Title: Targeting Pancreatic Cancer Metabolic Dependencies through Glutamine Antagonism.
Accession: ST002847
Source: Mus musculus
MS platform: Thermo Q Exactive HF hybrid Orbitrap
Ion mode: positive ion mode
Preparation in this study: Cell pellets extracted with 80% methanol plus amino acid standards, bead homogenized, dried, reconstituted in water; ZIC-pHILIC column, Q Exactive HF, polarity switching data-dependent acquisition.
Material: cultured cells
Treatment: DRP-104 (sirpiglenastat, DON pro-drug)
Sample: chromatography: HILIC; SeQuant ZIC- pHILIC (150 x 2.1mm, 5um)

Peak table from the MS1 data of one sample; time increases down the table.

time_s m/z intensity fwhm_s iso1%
273 823.6376 4.4e4 30 -
274 78.0144 1.8e5 10 -
274 78.0369 1.7e5 5 -
274 78.0264 1.5e5 5 -
274 120.0657 8.8e4 15 -
274 78.0182 5.4e4 16 -
274 734.6004 4.9e4 92 -
276 118.0653 1.5e5 19 -
276 97.0400 1.2e5 14 -
276 122.6394 7.0e4 25 -
277 78.0252 1.5e5 9 -
277 105.9539 7.1e4 199 -
278 125.0709 6.1e4 101 -
279 121.9150 1.5e5 10 -
279 121.8929 1.5e5 9 -
279 160.0947 8.8e4 36 -
279 117.0573 4.1e4 42 -
281 78.0371 8.8e4 19 -
281 187.0863 8.7e4 32 -
281 144.0806 5.8e4 39 -
281 756.5868 3.7e4 13 -
282 132.0806 1.2e5 41 -
282 263.0953 4.0e4 20 -
282 766.5943 3.6e4 18 -
283 78.0376 1.1e5 18 -
283 78.0259 8.8e4 18 -
283 78.0153 8.6e4 13 -
283 69.0454 5.4e4 14 -
285 213.0940 1.3e5 17 -
285 215.0938 8.1e4 12 -
285 170.0922 7.9e4 19 -
285 144.0654 7.3e4 23 -
285 161.0919 4.2e4 22 -
285 249.1844 4.0e4 37 -
285 282.1190 3.9e4 24 -
286 170.1174 9.8e4 31 -
286 487.6757 4.1e4 8 -
287 121.9158 1.2e5 14 -
287 269.0889 5.6e4 41 -
287 169.0759 4.3e4 42 -
288 148.0425 2.4e5 26 -
288 126.0661 6.2e4 19 -
288 173.1647 5.4e4 218 -
288 370.3540 4.1e4 66 -
288 124.1121 3.7e4 32 -
288 243.1488 3.6e4 93 -
290 152.0496 1.3e5 31 -
290 206.0245 8.7e4 108 -
291 212.1507 1.1e5 17 -
291 212.0405 7.5e4 23 -
291 223.1074 3.8e4 27 -
292 213.0947 1.6e5 10 -
292 148.0966 1.0e5 21 -
292 246.1697 5.5e4 26 -
292 84.0450 4.2e4 43 -
295 130.0862 1.8e5 21 -
295 143.1542 4.9e4 59 -
296 121.8936 9.4e4 9 -
296 121.9388 7.7e4 5 -
300 121.9352 8.3e4 9 -
300 121.8900 8.1e4 8 -
302 202.1798 7.3e4 43 -
303 88.0761 8.7e4 15 -
307 121.8926 6.9e4 7 -
307 78.0256 5.2e4 6 -
307 284.3304 4.8e4 141 -
307 124.0758 4.2e4 22 -
307 326.2065 4.0e4 60 -
308 139.0501 9.0e4 30 -
308 121.9149 9.0e4 12 -
311 121.8930 6.1e4 12 -
311 134.0811 5.3e4 14 -
313 134.0600 1.9e5 19 -
313 121.0397 1.3e5 26 -
313 121.9124 9.5e4 7 -
313 78.0353 7.3e4 9 -
313 214.1011 3.9e4 7 -
314 212.0385 1.1e5 20 16
314 215.0938 9.1e4 29 -
317 78.0130 7.9e4 13 -
318 121.8915 8.0e4 8 -
318 146.0269 4.9e4 28 -
319 78.0356 7.2e4 16 -
319 137.0457 6.3e4 24 -
322 242.2222 1.1e5 82 -
322 121.9122 9.9e4 8 -
322 203.1388 8.2e4 43 -
322 121.8898 8.1e4 8 -
322 78.0239 6.1e4 7 -
323 121.9341 6.6e4 12 -
325 212.1507 1.1e5 12 -
325 212.0404 9.0e4 12 -
325 78.0120 7.1e4 8 -
326 239.1386 1.2e5 155 -
326 152.0817 5.1e4 22 -
327 229.1544 2.0e5 36 -
327 183.1016 1.2e5 34 -
327 88.0762 9.3e4 29 -
327 302.9165 8.8e4 107 -
327 121.9317 7.5e4 7 -
327 121.9092 6.1e4 5 -
327 487.6468 4.1e4 7 -
327 377.1447 3.9e4 25 -
329 212.0383 1.2e5 5 -
329 124.0394 7.9e4 28 -
330 116.0707 1.2e5 28 -
330 214.1011 4.3e4 8 -
331 78.0356 7.4e4 5 -
333 232.1541 2.4e5 28 11
333 121.9350 7.5e4 17 -
333 78.0124 6.3e4 7 -
333 78.0239 6.0e4 5 -
334 212.2057 3.9e4 15 -
338 171.1490 2.3e5 25 -
338 113.0347 2.2e5 14 -
339 121.8908 7.9e4 25 -
339 78.0132 6.5e4 16 -
339 282.1904 6.4e4 37 -
341 212.1517 1.3e5 21 -
341 78.0245 5.4e4 17 -
341 269.1602 4.3e4 40 -
342 121.9125 9.6e4 17 -
342 212.2080 3.7e4 10 -
343 78.0121 7.1e4 5 -
344 189.1233 7.9e4 33 -
344 78.0361 6.2e4 14 -
344 121.9155 5.4e4 8 -
346 156.1019 3.7e4 42 -
347 78.0245 6.3e4 15 -
348 195.1228 3.7e4 25 -
350 479.1903 8.3e4 20 -
350 214.1009 4.9e4 9 -
350 96.0641 4.7e4 55 -
351 228.1956 1.2e5 145 -
352 88.0761 9.6e4 16 -
353 112.0394 4.6e4 17 -
355 78.0114 6.5e4 9 -
357 78.0354 8.1e4 22 -
357 121.8913 6.2e4 20 -
359 121.9128 9.5e4 7 -
362 136.0228 4.9e4 20 -
363 140.0298 4.5e4 18 -
364 212.0396 1.4e5 41 -
366 78.0121 7.6e4 14 -
366 191.0483 6.4e4 22 -
366 224.9530 4.4e4 34 -
366 258.1081 3.8e4 20 -
366 212.1264 3.6e4 78 -
367 78.0233 6.2e4 18 -
368 78.0347 7.9e4 10 -
368 487.6506 5.4e4 22 -
369 121.8885 8.4e4 16 -
369 115.1231 5.7e4 22 -
369 172.1523 4.9e4 33 -
369 77.9997 3.6e4 18 -
369 183.0763 3.6e4 17 -
371 121.9090 7.9e4 6 -
371 78.0329 7.3e4 6 -
371 121.9320 6.2e4 13 -
372 212.1498 1.4e5 10 10
372 239.1748 5.9e4 46 -
372 132.1018 5.5e4 18 -
372 453.1861 4.5e4 22 -
373 138.1276 1.7e5 25 -
373 184.0967 1.3e5 22 -
375 121.9102 1.1e5 7 -
375 88.0761 1.1e5 27 -
375 78.0107 7.6e4 8 -
375 303.9245 6.7e4 58 -
375 78.0217 6.6e4 7 -
375 217.1540 5.6e4 22 -
375 152.0565 5.3e4 21 -
376 212.1510 1.3e5 7 -
376 154.0259 5.2e4 22 -
376 154.0950 4.0e4 10 -
376 209.1035 3.7e4 18 -
377 121.8888 8.9e4 17 -
377 121.9324 8.4e4 9 -
377 182.0559 5.8e4 18 -
379 225.9477 2.8e5 97 -
379 155.0580 9.4e4 20 -
379 243.1027 3.7e4 28 -
380 149.0232 2.6e5 90 -
380 121.9114 9.1e4 8 -
380 276.1257 5.3e4 27 -
381 78.0114 8.1e4 15 -
381 78.0343 6.3e4 8 -
381 126.0661 4.8e4 25 -
384 178.0530 8.9e4 21 -
384 121.9129 6.7e4 5 -
384 182.0603 6.4e4 22 -
384 78.0359 5.6e4 4 -
385 215.1386 1.8e5 35 -
385 280.1327 3.7e4 28 -
386 78.0334 7.8e4 9 -
386 74.0607 7.1e4 13 -
386 78.0223 6.2e4 13 -
386 259.9815 4.5e4 10 -
386 370.1532 4.3e4 19 -
386 100.1124 3.9e4 56 -
388 166.0722 2.4e5 20 -
388 121.9089 9.1e4 11 -
388 617.3591 7.0e4 34 -
389 121.8866 6.9e4 7 -
389 100.0396 3.9e4 27 -
390 90.0554 1.1e5 26 -
392 78.0110 5.7e4 5 -
392 168.0653 4.2e4 15 -
393 112.1122 3.0e5 11 -
393 121.9332 8.9e4 4 -
393 189.1233 5.1e4 15 -
393 175.1083 4.3e4 7 -
394 241.1542 1.4e5 30 -
394 289.0398 9.0e4 20 -
394 121.8884 8.9e4 9 -
394 78.0118 8.8e4 5 -
396 190.1073 5.8e4 65 -
397 215.0937 2.1e5 84 -
397 214.2522 9.4e4 14 -
397 194.1174 6.0e4 80 -
399 121.9099 1.4e5 9 -
399 78.0340 1.0e5 9 -
399 78.0229 8.9e4 9 -
399 298.1138 5.7e4 16 -
399 195.1227 4.0e4 22 -
399 255.1445 3.9e4 42 -
399 371.0311 3.9e4 23 -
400 121.9336 1.2e5 12 -
400 252.0485 5.4e4 18 -
400 158.0811 5.1e4 46 -
400 96.0084 4.8e4 20 -
400 842.6601 3.8e4 26 -
402 114.0551 2.9e5 8 -
402 245.0763 2.7e5 16 13
402 194.0843 2.6e5 94 -
402 478.1449 1.7e5 23 20
402 78.0345 1.3e5 6 -
402 78.0236 1.2e5 13 -
402 211.4254 6.9e4 30 -
402 212.7673 6.2e4 29 -
402 146.1174 4.2e4 25 -
402 141.1384 4.1e4 39 -
402 837.6154 3.9e4 19 -
403 174.0758 5.5e4 22 -
403 235.0757 3.6e4 19 -
405 78.0006 7.5e4 7 -
405 128.1075 4.5e4 16 -
406 267.0581 2.4e5 17 -
406 212.1514 2.2e5 31 -
406 78.0351 1.8e5 18 -
406 835.6633 5.4e4 37 52
406 533.1087 4.6e4 19 -
406 211.3679 3.8e4 20 -
407 149.0596 2.8e5 17 -
407 131.0490 2.4e5 18 -
407 121.9361 1.6e5 8 -
407 166.1241 1.3e5 17 -
407 120.1042 1.2e5 15 -
407 78.0474 9.3e4 11 -
407 754.5335 7.3e4 38 59
407 121.0779 6.5e4 18 -
407 70.0658 6.0e4 16 -
407 171.1378 6.0e4 54 -
407 816.6993 5.7e4 24 -
407 243.2062 5.5e4 29 -
407 511.1263 5.2e4 12 -
407 300.2888 5.1e4 24 -
407 119.0730 3.8e4 14 -
409 107.0494 1.9e5 19 -
409 152.1075 1.8e5 14 -
409 78.0345 1.7e5 10 -
409 78.0130 1.6e5 12 -
409 190.0861 1.4e5 19 -
409 78.0234 1.3e5 15 -
409 121.8888 8.3e4 18 -
409 78.0004 7.0e4 17 -
409 102.0466 6.5e4 11 -
409 77.0389 6.2e4 13 -
409 252.0487 6.1e4 13 -
409 93.0703 5.2e4 14 -
409 211.1559 5.0e4 23 -
409 817.6482 4.4e4 29 -
409 215.1019 4.3e4 75 -
409 213.0399 4.1e4 17 -
410 121.9129 2.8e5 19 -
410 132.0655 2.6e5 21 -
410 212.0396 2.5e5 19 -
410 137.0159 2.4e5 8 -
410 91.0547 2.2e5 18 -
410 78.0137 1.4e5 11 -
410 114.0727 1.2e5 18 -
410 178.1176 8.7e4 15 -
410 110.0779 8.0e4 11 -
410 211.9829 6.4e4 41 -
410 121.8690 6.0e4 7 -
410 208.0636 5.7e4 20 -
410 212.2079 5.1e4 23 -
410 454.1181 5.1e4 11 -
410 487.8337 4.6e4 24 -
410 121.9188 4.5e4 31 -
410 315.2999 4.4e4 50 -
410 220.0770 4.3e4 17 -
411 121.9341 1.9e5 16 -
411 78.0359 1.8e5 10 -
411 78.0244 1.6e5 5 -
411 158.0897 1.5e5 17 -
411 120.0576 9.8e4 15 -
411 156.0654 8.0e4 25 -
411 167.0833 8.0e4 19 -
411 199.1163 7.8e4 15 -
411 190.1073 7.4e4 109 -
411 78.0292 7.2e4 17 -
411 78.0409 6.4e4 20 -
411 121.9254 5.6e4 7 -
411 210.0501 5.1e4 23 -
411 121.9451 5.0e4 13 -
411 487.4831 4.7e4 7 -
411 120.1288 4.5e4 11 -
413 121.9122 2.6e5 8 -
413 121.8904 2.2e5 16 -
413 140.0791 1.8e5 14 -
413 487.6533 1.4e5 19 -
413 78.0118 1.2e5 8 -
413 144.0653 1.1e5 29 -
413 176.1560 1.0e5 16 -
413 83.0609 8.0e4 63 -
413 98.0779 7.9e4 18 -
413 121.9176 7.6e4 15 -
413 311.1475 5.8e4 11 -
413 207.1127 5.1e4 16 -
413 216.7354 4.0e4 8 -
413 93.7721 3.9e4 27 -
414 162.0760 1.4e5 21 -
414 487.6595 1.3e5 24 -
414 121.9264 7.0e4 16 -
414 78.0095 6.5e4 12 -
414 137.4254 6.2e4 12 -
414 212.8280 5.8e4 33 -
414 121.8832 5.5e4 11 -
414 78.0421 4.7e4 28 -
414 129.0659 4.4e4 29 -
414 77.9900 3.8e4 24 -
416 121.9101 1.9e5 7 -
416 78.0454 8.9e4 5 -
416 121.8677 7.4e4 15 -
416 816.6437 6.6e4 79 -
416 125.0709 6.5e4 35 -
416 294.1537 5.7e4 25 -
416 72.0451 4.4e4 27 -
417 121.8891 2.1e5 8 -
417 78.0121 1.8e5 21 -
417 136.9874 1.7e5 19 -
417 78.0347 1.6e5 6 -
417 137.0700 1.0e5 9 -
417 78.0462 1.0e5 13 -
417 121.9575 7.4e4 16 -
417 137.0200 6.8e4 9 -
417 137.5369 6.4e4 11 -
417 121.9234 6.3e4 12 -
417 330.0587 5.2e4 16 -
417 296.0687 5.1e4 19 -
417 137.0795 5.1e4 14 -
417 422.1828 4.3e4 24 -
417 798.5387 3.9e4 41 -
417 137.0873 3.7e4 16 -
418 78.0348 1.9e5 6 -
418 78.0233 1.6e5 8 -
418 178.0723 1.1e5 18 -
418 200.0540 9.0e4 21 -
418 78.0008 8.8e4 13 -
418 142.0861 7.6e4 67 -
418 136.0621 7.0e4 10 -
418 143.0814 5.0e4 87 -
419 78.0253 1.5e5 12 -
419 78.0145 1.5e5 8 -
419 136.6668 1.3e5 11 34
419 137.4262 1.1e5 8 -
419 121.9300 4.6e4 34 -
421 121.9138 2.2e5 7 -
421 121.8917 1.8e5 6 -
421 121.9365 1.8e5 5 -
421 273.0833 1.8e5 15 -
421 78.0135 1.7e5 5 -
421 78.0364 1.6e5 5 -
421 239.9933 9.8e4 16 -
421 121.9214 5.7e4 19 -
421 78.0311 5.1e4 27 -
421 121.9429 4.3e4 13 -
422 78.0251 1.5e5 6 -
422 136.6979 1.4e5 6 -
422 370.1142 1.4e5 21 -
422 136.9884 1.4e5 10 -
422 137.3948 1.3e5 6 -
422 137.0622 1.2e5 15 -
422 181.0095 9.9e4 12 -
422 94.0403 9.7e4 18 -
422 137.0289 8.8e4 13 -
422 72.0814 8.5e4 39 -
422 78.0476 7.7e4 29 -
422 137.0219 7.4e4 9 -
